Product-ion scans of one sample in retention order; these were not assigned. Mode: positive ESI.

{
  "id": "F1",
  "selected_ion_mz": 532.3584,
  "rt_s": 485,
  "mz_array": [532.3582, 530.8467, 530.4960, 530.3842, 529.8851, 529.8367, 529.3896, 529.3483, 525.8027, 522.3731, 521.3700, 511.4008, 425.8951, 395.7269, 387.2439, 342.2627, 341.2968, 336.2889, 302.2033, 276.2271, 276.1567, 275.1246, 255.9752, 254.1441, 221.1406, 210.1135, 185.1062, 166.0681, 144.0743, 139.1512, 134.0896, 133.1015, 91.9742, 89.0605],
  "intensity_array": [999, 12, 13, 16, 27, 14, 30, 13, 11, 31, 65, 15, 12, 23, 16, 12, 12, 14, 18, 11, 15, 11, 11, 23, 12, 23, 15, 16, 12, 11, 14, 13, 19, 74]
}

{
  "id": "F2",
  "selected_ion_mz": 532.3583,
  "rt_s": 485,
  "mz_array": [532.3571, 530.8298, 530.7524, 530.4392, 530.3844, 530.3386, 529.8839, 529.4132, 524.4149, 521.8642, 521.3589, 429.2977, 417.0135, 395.7256, 395.2372, 386.3576, 341.3358, 336.7653, 292.2265, 279.1460, 254.1378, 243.1447, 232.1293, 221.1398, 210.1208, 188.0998, 177.1115, 139.0385, 133.0866, 124.0194, 117.0975, 113.0559, 89.0600],
  "intensity_array": [999, 18, 14, 14, 26, 14, 14, 19, 13, 34, 42, 12, 12, 16, 19, 12, 12, 16, 13, 15, 26, 13, 13, 21, 18, 12, 35, 13, 19, 13, 13, 13, 44]
}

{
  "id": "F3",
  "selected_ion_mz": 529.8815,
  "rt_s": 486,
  "mz_array": [527.3926, 527.2244, 527.1413, 525.2820, 521.8680, 521.3697, 516.3770, 499.8561, 395.2343, 373.2132, 324.1483, 304.2145, 298.1554, 265.1666, 259.1815, 245.1926, 245.1379, 232.1319, 210.1163, 199.1446, 199.1269, 188.1004, 177.1085, 177.0930, 166.0929, 136.0843, 133.0834, 123.0862, 89.0588],
  "intensity_array": [999, 92, 109, 188, 280, 208, 99, 89, 208, 109, 106, 106, 92, 95, 89, 89, 133, 382, 95, 92, 92, 218, 95, 89, 112, 106, 150, 89, 419]
}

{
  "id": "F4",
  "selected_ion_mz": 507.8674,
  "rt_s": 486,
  "mz_array": [499.8608, 499.3585, 469.4355, 468.2935, 467.3534, 463.3828, 402.7983, 402.3002, 393.2068, 385.3673, 377.2000, 373.7149, 373.2247, 358.2580, 349.2313, 242.1554, 232.1271, 221.2258, 195.1272, 188.1050, 177.1169, 166.1057, 164.1496, 161.1367, 144.0739, 133.0837, 127.1468, 127.1174, 113.0647, 107.0688, 89.0590, 85.1024],
  "intensity_array": [373, 224, 209, 216, 999, 194, 231, 186, 194, 179, 186, 201, 186, 209, 201, 231, 179, 194, 186, 343, 253, 239, 186, 171, 268, 328, 209, 268, 261, 216, 581, 268]
}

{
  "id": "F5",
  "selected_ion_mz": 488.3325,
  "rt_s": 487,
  "mz_array": [488.3308, 486.3959, 486.3399, 485.3806, 441.3574, 351.1730, 340.2112, 333.1906, 314.3132, 255.2229, 254.1486, 235.1299, 233.1106, 218.1069, 216.0887, 211.1261, 203.0687, 185.1760, 185.1169, 177.1118, 171.0230, 155.0901, 151.1089, 135.0993, 134.0869, 133.0850, 128.0551, 119.0884, 117.1033, 102.0699, 89.0629, 83.0836],
  "intensity_array": [999, 31, 25, 42, 18, 20, 21, 21, 18, 22, 36, 73, 24, 19, 20, 25, 28, 21, 20, 68, 18, 45, 28, 23, 16, 25, 19, 18, 18, 21, 31, 21]
}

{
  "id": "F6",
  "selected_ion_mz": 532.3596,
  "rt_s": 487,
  "mz_array": [532.3580, 530.8400, 530.3867, 530.3397, 529.4001, 528.9733, 525.3298, 521.3599, 490.3189, 471.3164, 445.3236, 395.2274, 387.2799, 351.2963, 341.3457, 333.1529, 331.1696, 283.1712, 245.1097, 241.1305, 232.1278, 221.1362, 210.1153, 205.1184, 199.1241, 195.1211, 190.0960, 188.0989, 177.1088, 166.0883, 155.1007, 133.0859, 117.0847, 107.0693, 102.0702, 89.0634],
  "intensity_array": [999, 17, 26, 45, 35, 17, 12, 32, 18, 14, 13, 47, 13, 12, 16, 12, 20, 17, 12, 15, 52, 14, 33, 13, 13, 12, 11, 23, 21, 11, 17, 29, 12, 13, 15, 59]
}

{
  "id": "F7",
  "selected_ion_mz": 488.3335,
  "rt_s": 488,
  "mz_array": [488.3335, 485.4057, 481.2656, 477.3448, 468.4315, 431.3709, 385.3758, 352.1978, 351.6910, 351.1955, 341.2920, 314.2454, 295.1946, 287.1316, 270.1352, 265.1615, 254.1422, 235.1298, 233.1120, 221.1340, 192.1429, 184.1166, 179.1421, 177.1033, 166.0853, 155.0973, 146.0948, 137.0866, 133.0866, 99.0461, 90.0711, 89.0584, 85.1016, 80.0524],
  "intensity_array": [999, 9, 9, 41, 11, 9, 9, 9, 10, 22, 11, 11, 9, 10, 8, 16, 9, 37, 13, 17, 8, 10, 8, 10, 19, 31, 21, 11, 14, 8, 12, 27, 16, 10]
}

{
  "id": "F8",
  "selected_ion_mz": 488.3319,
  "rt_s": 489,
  "mz_array": [488.3301, 486.3840, 486.3399, 485.3753, 476.1168, 471.6832, 467.3667, 456.2780, 425.0359, 423.0517, 394.2177, 393.2182, 269.2177, 265.0834, 254.1568, 235.1281, 234.1203, 233.1148, 221.1544, 217.1911, 211.1075, 193.1161, 177.1080, 162.9880, 149.0117, 134.0904, 133.0855, 102.0668, 101.0584, 99.0429, 85.0995, 80.0584],
  "intensity_array": [999, 33, 28, 44, 36, 29, 26, 24, 26, 24, 26, 26, 22, 31, 31, 65, 51, 155, 67, 24, 32, 31, 31, 24, 33, 36, 60, 46, 22, 36, 29, 41]
}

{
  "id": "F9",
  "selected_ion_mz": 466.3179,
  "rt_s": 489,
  "mz_array": [466.3196, 464.6741, 464.3574, 464.2258, 463.3565, 463.2252, 451.3586, 450.2515, 432.4124, 407.1587, 377.2107, 367.1170, 347.1730, 345.8779, 341.3404, 327.1927, 319.1807, 285.2148, 283.1712, 274.2637, 246.2284, 237.1282, 223.2093, 221.1321, 199.1213, 183.1178, 179.1122, 177.1099, 164.1372, 157.0992, 146.0905, 133.0871, 123.1155, 93.0680, 89.0595, 85.0981],
  "intensity_array": [999, 31, 83, 27, 186, 29, 26, 43, 31, 35, 31, 25, 38, 31, 24, 27, 27, 30, 30, 24, 24, 30, 41, 55, 41, 31, 24, 33, 30, 27, 40, 31, 48, 32, 50, 33]
}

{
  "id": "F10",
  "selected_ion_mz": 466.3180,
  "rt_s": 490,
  "mz_array": [466.3211, 464.3404, 464.3034, 463.3604, 463.3033, 451.3783, 449.3015, 424.2843, 417.3739, 411.3763, 411.1829, 393.3625, 353.2441, 340.1996, 333.1965, 278.7177, 267.1409, 258.1558, 248.1662, 232.1261, 227.2015, 217.1252, 216.1110, 186.1145, 161.1273, 159.1180, 147.1178, 133.0855, 132.0877, 127.0761, 125.0776, 96.0882, 89.0611, 85.1039, 82.0702],
  "intensity_array": [999, 115, 41, 85, 95, 63, 35, 44, 39, 35, 39, 39, 56, 46, 33, 46, 35, 50, 33, 35, 50, 39, 33, 61, 50, 35, 57, 52, 54, 72, 63, 35, 48, 43, 48]
}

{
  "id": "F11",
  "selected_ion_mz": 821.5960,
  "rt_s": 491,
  "mz_array": [821.5951, 819.6030, 819.5772, 819.2853, 818.5557, 818.2819, 817.6139, 817.5546, 801.5393, 719.4581, 661.4432, 561.4155, 555.3152, 531.4048, 517.4090, 510.3622, 509.3742, 493.3442, 485.2914, 421.3540, 409.1883, 348.1975, 347.2843, 333.2729, 323.1481, 315.2909, 294.2407, 271.1156, 249.1214, 247.1848, 245.2215, 185.1592, 184.0702, 165.1620, 141.0890, 95.0478],
  "intensity_array": [999, 47, 44, 8, 41, 7, 20, 32, 7, 7, 8, 7, 7, 6, 7, 6, 10, 7, 6, 6, 6, 8, 6, 8, 6, 7, 7, 7, 7, 6, 8, 8, 17, 10, 7, 7]
}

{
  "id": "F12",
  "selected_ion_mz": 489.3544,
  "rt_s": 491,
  "mz_array": [489.3477, 487.8330, 487.4674, 487.3224, 486.3975, 486.3399, 473.2986, 470.3333, 411.3712, 405.1573, 323.2080, 303.1440, 295.1219, 285.2138, 283.1754, 267.2078, 235.1330, 234.1214, 233.1135, 231.1527, 203.0891, 175.1309, 135.0832, 121.1028, 109.1043, 102.0633, 97.0991],
  "intensity_array": [999, 57, 60, 133, 48, 72, 72, 60, 57, 51, 66, 48, 57, 118, 51, 63, 121, 220, 549, 48, 75, 63, 97, 48, 85, 109, 60]
}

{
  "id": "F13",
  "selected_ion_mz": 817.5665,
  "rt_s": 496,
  "mz_array": [817.5638, 815.5718, 814.5964, 814.5287, 814.3999, 813.5870, 813.5217, 812.9376, 788.9356, 779.4340, 757.5801, 723.5185, 702.4634, 676.4318, 646.3785, 645.3889, 589.4520, 572.3439, 565.3423, 563.3822, 533.2439, 473.3294, 391.2523, 381.2255, 342.2056, 333.2373, 315.2638, 294.2434, 251.1308, 227.1972, 223.1345, 199.1496, 190.1091, 153.0819, 145.0995, 117.0955],
  "intensity_array": [999, 96, 64, 51, 15, 47, 27, 11, 17, 11, 11, 10, 10, 10, 11, 13, 11, 10, 13, 10, 13, 13, 12, 10, 23, 10, 10, 10, 11, 17, 12, 11, 10, 10, 11, 12]
}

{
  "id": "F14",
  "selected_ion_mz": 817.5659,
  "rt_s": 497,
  "mz_array": [817.5671, 815.6295, 815.5706, 815.4778, 814.6005, 814.5544, 813.5860, 813.5057, 786.5370, 735.5607, 688.4290, 673.4513, 645.4661, 645.4302, 601.5752, 590.8351, 517.3406, 512.4128, 506.3677, 465.2635, 446.3041, 387.0015, 319.2303, 317.1750, 294.2292, 283.2629, 277.2137, 258.1510, 253.1041, 227.1959, 184.0664, 183.1136, 171.1384, 92.9487, 89.0593, 84.0860],
  "intensity_array": [999, 9, 61, 17, 24, 25, 38, 13, 12, 11, 9, 13, 10, 10, 11, 10, 10, 9, 9, 8, 14, 9, 8, 9, 9, 13, 10, 11, 9, 11, 14, 9, 15, 8, 10, 8]
}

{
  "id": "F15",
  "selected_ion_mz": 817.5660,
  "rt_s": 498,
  "mz_array": [817.5669, 815.7679, 815.6013, 815.5563, 814.5901, 814.5288, 813.9791, 813.5618, 813.4983, 813.3898, 811.5584, 763.4188, 625.4589, 617.3907, 615.3370, 563.3582, 535.0496, 469.3724, 461.8531, 438.2961, 417.3369, 416.3954, 363.1850, 346.2423, 342.3073, 339.2264, 302.2057, 299.2468, 256.2319, 255.2238, 233.1779, 227.1986, 227.1352, 215.1344, 189.1096, 185.0732],
  "intensity_array": [999, 10, 42, 34, 37, 20, 9, 52, 13, 11, 11, 10, 10, 16, 10, 11, 10, 11, 11, 10, 10, 9, 13, 11, 10, 9, 11, 10, 22, 13, 12, 20, 10, 10, 13, 11]
}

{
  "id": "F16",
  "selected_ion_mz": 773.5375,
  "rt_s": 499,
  "mz_array": [773.5365, 771.5889, 771.5290, 770.5609, 769.5639, 737.5077, 685.9052, 642.3486, 573.3651, 412.2104, 331.2178, 313.2029, 311.2151, 273.1870, 267.1241, 256.1460, 244.1620, 243.1523, 243.1165, 233.2004, 227.1291, 215.1392, 211.0977, 201.1473, 200.1765, 199.1703, 186.1214, 176.1371, 175.1329, 174.1048, 123.1184, 118.0964, 117.0898, 115.0731, 99.0825, 81.0311],
  "intensity_array": [999, 45, 49, 39, 43, 11, 12, 14, 14, 11, 12, 22, 13, 36, 12, 11, 23, 23, 11, 12, 15, 27, 12, 15, 11, 15, 25, 12, 36, 11, 14, 11, 47, 14, 21, 12]
}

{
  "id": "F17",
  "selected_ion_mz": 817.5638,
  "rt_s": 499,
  "mz_array": [817.5654, 815.6124, 815.5452, 814.6048, 814.5425, 813.6188, 813.5507, 813.4813, 812.0115, 781.0331, 757.4551, 742.5206, 737.4633, 722.4435, 691.4384, 675.4596, 603.3867, 601.4106, 559.4277, 543.4018, 521.3954, 511.3593, 489.8619, 467.0044, 450.2690, 315.1393, 302.2050, 267.1270, 253.1632, 227.2025, 222.1286, 184.0712, 166.1028, 127.1095, 115.0748, 89.0575],
  "intensity_array": [999, 48, 113, 46, 35, 50, 29, 15, 15, 16, 15, 15, 12, 16, 13, 12, 12, 20, 13, 23, 12, 18, 14, 12, 13, 13, 16, 13, 14, 26, 15, 28, 19, 13, 19, 13]
}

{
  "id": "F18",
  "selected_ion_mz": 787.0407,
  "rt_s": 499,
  "mz_array": [787.0391, 785.0264, 784.5665, 784.5212, 784.0456, 783.5308, 783.4872, 699.4816, 643.4721, 623.3511, 559.4115, 556.9434, 525.3520, 488.3239, 485.2732, 475.3026, 471.2605, 455.3318, 349.2752, 332.1765, 331.1662, 312.2284, 289.1982, 288.2099, 281.1924, 279.1910, 250.0959, 243.1557, 225.2176, 215.1427, 209.1878, 135.0471, 134.0974, 131.0875, 117.0882, 89.0609],
  "intensity_array": [999, 47, 93, 59, 44, 92, 44, 45, 39, 41, 41, 41, 44, 55, 53, 47, 41, 43, 48, 37, 39, 43, 41, 41, 48, 44, 37, 55, 40, 72, 40, 37, 40, 45, 56, 45]
}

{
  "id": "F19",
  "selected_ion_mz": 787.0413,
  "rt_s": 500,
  "mz_array": [787.0428, 785.5376, 785.4692, 785.0614, 784.6221, 784.5576, 784.3929, 784.0740, 783.5359, 773.3641, 756.2163, 736.8149, 706.4705, 705.4409, 619.4330, 604.5241, 593.3628, 507.2571, 503.3914, 483.2488, 477.3642, 431.3039, 428.7097, 399.2436, 331.2084, 314.9281, 309.1681, 293.1422, 233.1699, 228.0756, 221.1525, 197.0886, 189.1202, 175.0648, 151.1101, 137.1071],
  "intensity_array": [999, 453, 52, 39, 44, 203, 33, 56, 214, 43, 43, 39, 42, 39, 48, 34, 41, 32, 34, 34, 32, 41, 38, 34, 62, 44, 42, 33, 41, 37, 55, 39, 33, 34, 33, 47]
}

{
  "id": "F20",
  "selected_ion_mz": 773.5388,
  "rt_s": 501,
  "mz_array": [773.5403, 772.0010, 771.9170, 771.8143, 771.5589, 771.5259, 771.3914, 770.5397, 770.4678, 769.5815, 769.5026, 631.4362, 592.4744, 573.3632, 546.3624, 534.8771, 533.3909, 514.3439, 359.2057, 351.2322, 254.1754, 233.1736, 227.1912, 215.1465, 207.1396, 199.1710, 186.1216, 177.1493, 175.1569, 175.1318, 173.1148, 157.1237, 136.1225, 118.0901, 117.0924, 115.0768],
  "intensity_array": [999, 11, 8, 8, 39, 42, 8, 18, 9, 30, 12, 12, 10, 8, 9, 9, 11, 8, 13, 9, 10, 10, 13, 20, 8, 22, 35, 8, 9, 22, 18, 8, 10, 11, 30, 11]
}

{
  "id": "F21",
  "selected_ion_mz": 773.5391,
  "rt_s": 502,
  "mz_array": [773.5413, 772.0201, 771.5429, 770.5827, 770.5394, 770.4885, 769.5645, 716.5386, 672.4500, 573.3578, 562.3151, 545.3253, 519.2831, 484.4399, 447.2911, 417.2202, 389.2367, 387.2321, 302.2089, 294.2061, 275.1979, 273.1891, 270.1971, 257.2365, 244.1636, 243.1645, 217.1943, 215.1455, 178.1284, 176.1392, 175.1336, 159.1432, 156.0917, 125.0954, 117.0894, 115.0769],
  "intensity_array": [999, 16, 73, 11, 10, 15, 20, 12, 11, 21, 10, 12, 19, 12, 30, 11, 10, 19, 14, 16, 14, 11, 13, 10, 11, 12, 15, 26, 10, 14, 27, 10, 12, 18, 14, 17]
}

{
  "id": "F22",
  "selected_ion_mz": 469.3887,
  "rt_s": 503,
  "mz_array": [469.3864, 467.5363, 467.3352, 466.4498, 451.0818, 449.2452, 411.3144, 403.2589, 376.2077, 337.2787, 329.1537, 258.2386, 251.2618, 224.0074, 213.0757, 211.1496, 207.1729, 164.1149, 152.9981, 149.1331, 141.0967, 109.0651],
  "intensity_array": [999, 48, 39, 35, 47, 37, 33, 69, 32, 37, 52, 56, 32, 43, 69, 32, 58, 48, 33, 37, 52, 37]
}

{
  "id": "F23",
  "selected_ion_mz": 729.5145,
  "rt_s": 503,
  "mz_array": [729.5121, 727.9847, 727.5191, 727.4879, 726.5817, 725.5512, 585.3860, 568.5059, 564.3439, 557.3618, 541.4130, 530.3358, 526.4180, 462.3899, 444.2739, 427.2794, 405.2103, 401.2210, 377.2274, 360.7559, 331.1630, 325.2117, 323.2433, 277.1920, 255.2291, 243.1211, 240.1779, 230.1635, 219.1738, 175.1278, 169.1256, 155.0779, 118.0927, 108.0841, 102.0649, 101.0594],
  "intensity_array": [999, 15, 40, 46, 21, 20, 11, 11, 8, 16, 8, 10, 8, 8, 8, 8, 10, 26, 9, 9, 11, 9, 8, 8, 11, 9, 8, 8, 8, 11, 11, 9, 9, 10, 15, 24]
}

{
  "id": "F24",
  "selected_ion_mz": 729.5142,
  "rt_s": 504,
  "mz_array": [729.5110, 728.0122, 727.9569, 727.8040, 727.6650, 727.5153, 727.4057, 726.5321, 726.4827, 726.1234, 726.0507, 725.5470, 725.4877, 680.0753, 669.5035, 630.5744, 568.4844, 557.3666, 465.3066, 423.3493, 401.2351, 395.1419, 385.2928, 342.7203, 333.2200, 309.2806, 293.1860, 266.8408, 204.1540, 200.1724, 199.1710, 177.1173, 149.0988, 145.1120, 117.0881, 101.0594],
  "intensity_array": [999, 17, 11, 10, 12, 61, 15, 26, 23, 13, 9, 21, 13, 9, 9, 11, 12, 21, 10, 9, 12, 9, 14, 11, 9, 10, 10, 10, 10, 9, 15, 10, 9, 9, 11, 38]
}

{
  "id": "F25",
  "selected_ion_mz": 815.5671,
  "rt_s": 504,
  "mz_array": [815.5654, 813.5724, 813.5091, 813.0776, 812.5991, 812.5211, 812.1990, 811.5522, 809.6083, 584.3837, 563.3309, 561.3568, 522.3386, 497.3542, 485.3245, 458.2077, 447.2863, 437.2919, 422.2314, 412.3537, 387.9821, 375.2074, 365.1685, 353.2803, 345.2007, 339.3281, 315.1759, 295.1048, 227.1238, 213.1456, 175.1304, 172.0988, 161.0958, 139.1100, 135.1107, 89.0602],
  "intensity_array": [999, 437, 140, 128, 99, 169, 65, 157, 99, 82, 72, 68, 63, 63, 65, 63, 63, 82, 68, 65, 63, 65, 72, 68, 70, 109, 106, 80, 65, 68, 70, 89, 70, 63, 77, 63]
}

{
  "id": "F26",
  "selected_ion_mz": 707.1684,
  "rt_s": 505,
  "mz_array": [707.1699, 705.5046, 704.7745, 704.5104, 703.5570, 703.5045, 689.4922, 655.1325, 577.3413, 531.3535, 471.3391, 470.8632, 450.2238, 447.1222, 438.2794, 411.2873, 374.0851, 373.0895, 355.0669, 342.2673, 339.3253, 307.1580, 305.1550, 301.0581, 300.0656, 285.2468, 277.2156, 251.1748, 241.1589, 227.1939, 215.1531, 211.1515, 199.1650, 149.0474, 147.1283, 143.1476],
  "intensity_array": [999, 392, 87, 500, 251, 483, 87, 134, 90, 94, 101, 90, 90, 101, 111, 90, 90, 90, 151, 87, 111, 121, 101, 144, 137, 94, 97, 131, 111, 194, 107, 104, 114, 101, 87, 97]
}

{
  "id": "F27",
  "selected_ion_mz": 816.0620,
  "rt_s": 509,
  "mz_array": [816.0609, 814.5524, 814.4183, 814.3361, 814.2664, 814.1376, 814.0712, 813.5667, 813.0818, 812.5914, 812.5350, 812.0376, 803.5507, 753.0104, 728.9752, 649.4442, 619.4103, 607.4127, 565.3812, 563.3710, 521.3583, 515.3612, 403.7792, 389.2540, 363.2342, 359.2104, 302.7201, 267.0463, 245.1671, 208.1825, 155.0678, 150.0753, 119.0753, 117.0898, 115.0773],
  "intensity_array": [999, 240, 33, 20, 26, 29, 35, 154, 67, 118, 90, 33, 20, 22, 20, 22, 24, 19, 20, 26, 24, 22, 20, 26, 24, 23, 24, 29, 20, 21, 20, 23, 21, 33, 29]
}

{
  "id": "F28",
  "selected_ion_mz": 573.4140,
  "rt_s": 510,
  "mz_array": [573.4095, 571.4567, 571.4118, 571.2539, 570.3163, 558.4194, 557.4504, 548.8006, 547.3181, 527.2332, 427.9918, 414.3333, 411.3412, 395.3733, 340.3044, 331.9806, 321.9385, 319.2045, 318.1739, 318.1426, 317.1717, 299.1482, 293.1467, 280.2661, 277.9669, 268.1582, 266.1435, 238.9799, 225.1077, 218.2001, 199.1323, 197.1143, 184.8931, 178.0970, 137.0600, 121.0990],
  "intensity_array": [999, 578, 330, 102, 66, 85, 63, 55, 61, 58, 58, 58, 69, 83, 61, 83, 91, 63, 129, 63, 809, 94, 74, 66, 61, 66, 61, 52, 88, 66, 61, 63, 55, 69, 66, 80]
}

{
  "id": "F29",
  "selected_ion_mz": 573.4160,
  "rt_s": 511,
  "mz_array": [573.4102, 571.5162, 571.4532, 571.3973, 571.0073, 548.3992, 443.3479, 437.3534, 429.3676, 428.9986, 424.3709, 411.3758, 405.2947, 387.2569, 359.2436, 355.1733, 329.2380, 319.1844, 318.1659, 317.1709, 313.2720, 311.3026, 307.2992, 304.1411, 299.1531, 293.2184, 284.1112, 277.0883, 237.1075, 213.1648, 185.0837, 176.1060, 164.1143, 162.9100, 139.0693, 131.1071],
  "intensity_array": [999, 50, 311, 132, 50, 50, 57, 52, 70, 57, 98, 111, 75, 59, 45, 54, 48, 48, 82, 683, 45, 109, 57, 48, 45, 59, 48, 48, 48, 59, 54, 54, 75, 54, 52, 75]
}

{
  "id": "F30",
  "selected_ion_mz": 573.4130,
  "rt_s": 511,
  "mz_array": [573.4087, 571.4562, 571.4019, 570.7120, 570.4277, 569.4438, 556.4756, 555.4157, 552.5167, 500.4431, 412.3442, 385.2147, 371.3267, 371.2490, 339.3376, 325.1241, 319.1956, 318.1850, 318.1292, 317.1666, 293.1754, 279.1169, 277.1402, 256.2120, 252.0898, 239.1469, 233.2161, 231.1347, 225.0859, 221.2233, 200.1482, 176.1163, 136.1180, 111.0447, 107.0917, 93.0716],
  "intensity_array": [999, 311, 185, 60, 71, 60, 63, 97, 57, 57, 57, 88, 71, 68, 57, 66, 103, 111, 68, 528, 57, 68, 63, 77, 63, 86, 57, 71, 63, 66, 68, 66, 60, 57, 134, 100]
}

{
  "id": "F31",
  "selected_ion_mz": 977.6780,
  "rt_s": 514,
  "mz_array": [977.6730, 975.6600, 975.6108, 974.6372, 973.7434, 973.6917, 967.4185, 967.1321, 923.2257, 897.0884, 827.0034, 822.5214, 821.6602, 809.5215, 806.5881, 805.5692, 777.5162, 751.5751, 749.5320, 748.4893, 686.6110, 597.2932, 562.4064, 524.3760, 519.4832, 503.3029, 323.2610, 320.1622, 317.1337, 305.1653, 281.2120, 251.0970, 227.2013, 215.0941, 180.0740, 117.0911],
  "intensity_array": [999, 92, 108, 48, 79, 92, 39, 36, 40, 34, 46, 34, 36, 44, 33, 36, 36, 43, 40, 34, 34, 39, 47, 32, 36, 36, 34, 40, 41, 52, 34, 37, 51, 43, 44, 41]
}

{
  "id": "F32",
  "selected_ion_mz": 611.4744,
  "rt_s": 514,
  "mz_array": [609.8983, 609.4254, 608.9135, 608.4604, 445.7616, 426.3709, 425.3890, 425.3602, 424.3604, 424.3025, 423.4037, 423.3627, 406.3577, 359.1861, 343.2233, 342.7773, 332.1849, 328.2507, 323.2720, 323.2449, 310.3130, 301.2237, 295.2027, 286.2237, 272.2458, 267.2099, 252.1137, 245.1161, 233.1513, 217.1807, 189.1621, 173.9937, 123.0797, 121.0682, 119.0745, 101.0974],
  "intensity_array": [54, 144, 97, 83, 63, 63, 73, 66, 487, 63, 124, 999, 61, 58, 71, 66, 61, 66, 61, 54, 83, 61, 93, 54, 58, 85, 73, 58, 85, 56, 76, 78, 51, 73, 54, 63]
}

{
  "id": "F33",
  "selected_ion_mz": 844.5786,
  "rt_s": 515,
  "mz_array": [844.5876, 842.6266, 842.5797, 842.5303, 842.1100, 842.0286, 841.6329, 841.5729, 840.6393, 840.5703, 825.8400, 797.8973, 761.0109, 739.8531, 729.4438, 637.4982, 595.3864, 590.3782, 589.3688, 584.3423, 531.3541, 507.8366, 478.2875, 458.2629, 389.2530, 322.7177, 315.1537, 283.2774, 249.1757, 244.1652, 238.1323, 204.1585, 176.1141, 129.0858, 117.0927, 87.0428],
  "intensity_array": [999, 99, 115, 88, 125, 55, 180, 224, 56, 199, 62, 56, 48, 53, 49, 49, 48, 48, 49, 51, 51, 58, 70, 51, 62, 53, 65, 67, 62, 60, 48, 62, 49, 60, 58, 56]
}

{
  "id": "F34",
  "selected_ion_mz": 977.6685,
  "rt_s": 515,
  "mz_array": [977.6761, 975.7166, 974.7381, 974.6719, 973.7114, 973.6522, 902.1135, 894.5850, 817.5543, 807.6139, 673.4698, 664.4243, 583.4570, 574.1581, 573.4185, 566.1396, 565.3563, 515.2794, 473.3456, 421.2189, 406.2654, 367.2347, 350.2685, 338.9255, 337.3069, 285.1846, 284.1219, 269.1667, 242.0547, 236.1020, 183.2132, 166.1263, 139.0722, 137.1069, 129.0726, 117.0918],
  "intensity_array": [999, 89, 39, 84, 82, 145, 36, 52, 36, 36, 42, 44, 49, 44, 53, 37, 42, 36, 58, 34, 44, 45, 34, 49, 36, 37, 40, 45, 45, 52, 39, 45, 36, 55, 58, 39]
}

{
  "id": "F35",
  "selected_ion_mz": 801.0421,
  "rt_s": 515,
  "mz_array": [801.0414, 799.0663, 799.0113, 798.5971, 798.5626, 797.5596, 792.0992, 692.8351, 661.4713, 632.5063, 545.4001, 517.3939, 517.2807, 388.2387, 381.2252, 347.2471, 335.1451, 324.1469, 305.9951, 305.0714, 291.9387, 291.1902, 285.1502, 284.2114, 277.1831, 227.8533, 222.1212, 217.1194, 215.1378, 206.1396, 173.0883, 157.1032, 133.0872, 99.0832, 85.1001],
  "intensity_array": [999, 143, 139, 151, 122, 327, 105, 105, 117, 105, 155, 134, 117, 147, 101, 122, 126, 113, 105, 105, 122, 126, 155, 113, 109, 105, 101, 109, 109, 109, 130, 101, 164, 109, 130]
}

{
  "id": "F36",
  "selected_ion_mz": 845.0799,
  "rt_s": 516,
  "mz_array": [845.0842, 843.5674, 843.0703, 842.5631, 842.4968, 841.6197, 841.5776, 841.4983, 840.5771, 810.5583, 719.2532, 692.4846, 674.9987, 647.5687, 632.3597, 603.4224, 587.3932, 576.4281, 570.5864, 561.3848, 554.3140, 545.4070, 485.3001, 477.3688, 403.3403, 397.1873, 341.1986, 335.2162, 333.1798, 300.0999, 253.1434, 243.1018, 175.1365, 167.1318, 142.0859, 117.0842],
  "intensity_array": [999, 293, 50, 55, 80, 118, 118, 52, 43, 48, 43, 45, 43, 46, 57, 50, 48, 46, 41, 41, 45, 84, 48, 52, 41, 48, 46, 50, 52, 55, 43, 46, 41, 43, 52, 46]
}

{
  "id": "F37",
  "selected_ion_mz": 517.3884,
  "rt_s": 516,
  "mz_array": [515.3766, 514.9810, 514.4401, 514.3657, 497.4853, 496.4070, 495.8304, 480.0040, 463.4149, 459.2954, 400.3106, 329.3086, 301.2667, 296.2378, 291.2708, 283.1330, 271.2071, 244.1721, 235.1310, 234.1243, 233.1207, 207.1067, 207.0136, 195.1041, 191.0628, 109.0649, 83.0868],
  "intensity_array": [767, 321, 303, 393, 303, 285, 303, 303, 339, 589, 321, 303, 375, 321, 357, 446, 517, 749, 999, 464, 714, 517, 285, 410, 285, 339, 428]
}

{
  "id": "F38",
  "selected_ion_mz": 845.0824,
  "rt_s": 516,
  "mz_array": [845.0848, 843.5751, 842.5948, 841.6042, 841.5424, 806.6108, 786.9435, 746.5738, 689.4371, 643.4424, 621.4084, 589.4302, 561.3610, 514.2740, 489.3349, 454.3699, 413.1772, 409.3099, 399.2996, 374.2585, 351.1720, 350.9157, 349.1556, 336.3106, 323.1847, 282.2197, 229.0235, 212.0952, 194.1644, 186.1266, 175.1458, 163.1537, 161.1136, 129.9968, 118.0829, 112.0113],
  "intensity_array": [999, 177, 113, 133, 69, 35, 50, 38, 38, 35, 37, 35, 41, 51, 58, 38, 37, 41, 37, 45, 38, 50, 45, 38, 35, 38, 41, 34, 40, 35, 38, 34, 44, 38, 54, 50]
}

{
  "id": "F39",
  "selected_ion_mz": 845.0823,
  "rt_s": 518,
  "mz_array": [845.0796, 843.5717, 843.4125, 843.1203, 843.0631, 842.5983, 842.2607, 842.1065, 841.6030, 841.0934, 840.9536, 825.6210, 813.5917, 735.4980, 718.0653, 621.4184, 619.4421, 615.3423, 566.5026, 561.3442, 535.2614, 503.3970, 467.2753, 449.3011, 415.1904, 360.7552, 347.9376, 332.2170, 327.1945, 262.9909, 257.1796, 233.1723, 228.0949, 186.1387, 102.0939, 99.0423],
  "intensity_array": [999, 199, 31, 55, 35, 165, 34, 86, 103, 32, 33, 30, 31, 27, 32, 33, 29, 28, 28, 26, 33, 27, 27, 26, 45, 42, 27, 26, 27, 27, 34, 31, 26, 30, 28, 27]
}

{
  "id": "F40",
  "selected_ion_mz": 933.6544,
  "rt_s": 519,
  "mz_array": [933.6483, 931.6771, 931.6035, 930.6758, 930.6182, 929.7045, 929.6528, 929.6079, 921.0886, 880.9480, 867.4761, 793.6025, 777.5620, 775.5369, 772.8840, 771.2798, 740.5101, 733.4641, 709.4804, 676.4925, 637.3732, 601.3957, 601.3433, 561.3705, 526.2372, 519.3747, 497.3364, 487.3832, 486.3005, 462.3853, 461.2635, 433.2831, 429.2880, 343.3000, 199.1770, 179.0677],
  "intensity_array": [999, 28, 35, 42, 91, 38, 78, 31, 27, 28, 31, 30, 27, 25, 29, 26, 28, 50, 33, 26, 28, 30, 35, 27, 29, 26, 36, 28, 43, 25, 27, 25, 28, 30, 33, 25]
}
